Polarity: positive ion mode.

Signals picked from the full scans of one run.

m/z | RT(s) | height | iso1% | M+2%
111.044 | 1001 | 3.3e1 | - | -
259.187 | 1002 | 8.0e1 | - | -
147.062 | 1002 | 3.2e1 | - | -
241.175 | 1002 | 2.6e1 | - | -
440.355 | 1002 | 2.6e1 | - | -
129.053 | 1002 | 6.3e1 | - | -
124.088 | 1003 | 2.4e1 | - | -
146.981 | 1005 | 3.2e1 | - | -
170.093 | 1005 | 2.6e1 | - | -
431.348 | 1006 | 5.3e1 | 38 | -
484.387 | 1006 | 2.4e1 | - | -
345.245 | 1007 | 4.1e1 | - | -
170.096 | 1009 | 2.7e1 | - | -
392.280 | 1010 | 6.2e1 | - | -
188.956 | 1012 | 3.6e1 | - | -
102.074 | 1012 | 8.1e1 | - | -
102.073 | 1013 | 7.6e1 | - | -
560.431 | 1013 | 2.3e1 | - | -
440.359 | 1013 | 2.3e1 | - | -
738.509 | 1013 | 9.1e1 | - | -
234.960 | 1014 | 2.5e1 | - | -
589.478 | 1015 | 3.0e1 | - | -
613.180 | 1015 | 2.3e1 | - | -
610.180 | 1016 | 9.1e1 | 46 | 39
732.452 | 1016 | 4.6e1 | - | -
721.424 | 1016 | 4.3e1 | - | -
692.409 | 1016 | 3.9e1 | - | -
146.983 | 1016 | 2.5e1 | - | -
686.435 | 1017 | 3.8e1 | - | -
754.489 | 1017 | 2.5e1 | - | -
810.531 | 1017 | 9.4e1 | - | -
461.320 | 1018 | 1.0e2 | - | -
515.370 | 1018 | 5.6e1 | 42 | -
589.463 | 1018 | 4.7e1 | - | -
583.434 | 1018 | 4.7e1 | - | -
333.239 | 1018 | 3.5e1 | 34 | -
778.539 | 1018 | 1.0e2 | 46 | 25
831.563 | 1018 | 1.0e2 | 69 | -
747.500 | 1018 | 9.0e1 | 52 | -
826.546 | 1018 | 8.8e1 | 61 | -
847.558 | 1018 | 8.7e1 | - | -
848.572 | 1018 | 7.9e1 | - | -
233.189 | 1018 | 5.3e1 | - | -
926.581 | 1018 | 4.1e1 | 64 | -
626.482 | 1018 | 3.6e1 | - | -
469.281 | 1018 | 3.1e1 | - | -
215.175 | 1018 | 3.0e1 | - | -
788.514 | 1019 | 9.3e1 | - | -
834.567 | 1019 | 7.6e1 | - | -
475.339 | 1019 | 5.6e1 | - | -
337.269 | 1019 | 5.4e1 | - | -
1084.849 | 1019 | 5.2e1 | 65 | -
836.558 | 1019 | 4.5e1 | - | -
815.505 | 1019 | 4.3e1 | - | -
685.426 | 1019 | 3.9e1 | - | -
808.562 | 1019 | 3.9e1 | - | -
555.403 | 1019 | 3.7e1 | - | -
595.437 | 1019 | 2.7e1 | - | -
502.361 | 1019 | 5.9e1 | 50 | -
233.185 | 1019 | 5.1e1 | - | -
605.360 | 1019 | 5.0e1 | - | -
811.536 | 1019 | 4.1e1 | - | -
821.517 | 1019 | 3.2e1 | - | -
429.375 | 1019 | 2.8e1 | - | -
462.327 | 1020 | 4.6e1 | - | -
559.402 | 1020 | 2.9e1 | - | -
781.473 | 1020 | 2.8e1 | - | -
646.403 | 1020 | 2.4e1 | - | -
800.470 | 1021 | 4.5e1 | - | -
321.310 | 1021 | 3.6e1 | - | -
720.408 | 1021 | 9.6e1 | - | -
760.430 | 1021 | 7.0e1 | - | -
732.449 | 1021 | 5.6e1 | 47 | -
744.448 | 1021 | 3.9e1 | - | -
692.417 | 1021 | 3.7e1 | - | -
484.383 | 1021 | 3.3e1 | - | -
743.434 | 1022 | 7.2e1 | - | -
800.485 | 1022 | 6.2e1 | - | -
759.413 | 1022 | 5.7e1 | - | -
228.195 | 1022 | 5.4e1 | - | -
663.388 | 1022 | 5.2e1 | - | -
719.377 | 1022 | 3.7e1 | - | -
685.437 | 1022 | 3.5e1 | - | -
714.441 | 1022 | 2.4e1 | - | -
760.445 | 1022 | 7.6e1 | 49 | -
613.180 | 1022 | 4.1e1 | - | -
704.413 | 1022 | 3.9e1 | - | -
536.161 | 1023 | 6.7e1 | - | -
537.166 | 1023 | 3.8e1 | - | -
454.418 | 1023 | 4.0e1 | - | -
190.958 | 1024 | 4.4e1 | - | -
234.960 | 1024 | 3.5e1 | - | -
182.187 | 1025 | 3.9e1 | - | -
415.347 | 1025 | 3.2e1 | - | -
933.528 | 1025 | 2.3e1 | - | -
606.279 | 1025 | 6.8e1 | - | -
520.294 | 1026 | 7.0e1 | - | -
440.353 | 1026 | 2.8e1 | - | -
609.282 | 1026 | 2.5e1 | - | -
491.234 | 1026 | 2.4e1 | - | -
